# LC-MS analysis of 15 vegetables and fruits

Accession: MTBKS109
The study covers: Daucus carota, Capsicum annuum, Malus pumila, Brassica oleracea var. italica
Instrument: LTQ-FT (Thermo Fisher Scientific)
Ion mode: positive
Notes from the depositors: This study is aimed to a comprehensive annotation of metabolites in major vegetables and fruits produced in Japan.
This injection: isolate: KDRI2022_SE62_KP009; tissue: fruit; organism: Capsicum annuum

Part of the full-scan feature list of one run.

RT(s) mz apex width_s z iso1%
2819 1094.541 2.5e5 16 1 56
2828 825.355 9.3e5 17 1 52
2832 373.222 1.9e6 16 1 22
2832 418.280 3.6e5 16 1 23
2832 211.169 1.8e5 16 - -
2840 811.271 4.1e5 16 1 28
2840 1148.534 2.8e5 16 1 61
2840 829.283 2.5e5 16 1 33
2840 649.218 2.3e5 11 1 32
2845 764.352 3.9e5 14 1 45
2848 775.412 1.2e6 15 1 41
2848 613.359 3.3e5 15 1 33
2848 1058.503 2.9e5 12 1 54
2848 757.400 2.3e5 15 1 42
2854 786.427 1.2e6 37 1 41
2854 411.113 3.0e5 19 1 16
2854 735.219 2.3e5 19 1 26
2854 463.269 2.1e5 24 1 30
2854 1071.448 1.7e5 19 1 46
2858 1088.478 5.8e5 19 1 53
2858 753.226 3.5e5 35 1 33
2858 591.176 2.2e5 19 1 23
2867 449.108 1.7e6 23 1 24
2867 832.432 6.5e5 20 - -
2867 651.273 3.0e5 20 - -
2872 1196.608 2.2e5 29 1 58
2872 1234.540 1.7e5 15 - -
2882 969.397 1.9e6 19 1 54
2887 1210.619 6.7e6 21 1 63
2887 424.205 3.1e5 17 2 40
2891 468.207 8.4e5 21 1 23
2891 743.421 3.1e5 21 1 45
2898 915.283 3.5e5 16 1 34
2898 591.176 3.3e5 16 1 22
2898 1234.538 2.3e5 20 1 65
2898 897.272 1.9e5 16 1 42
2898 411.113 1.7e5 20 - -
2902 1064.565 5.5e5 21 1 56
2902 946.372 3.4e5 17 1 53
2912 786.427 4.5e6 20 1 43
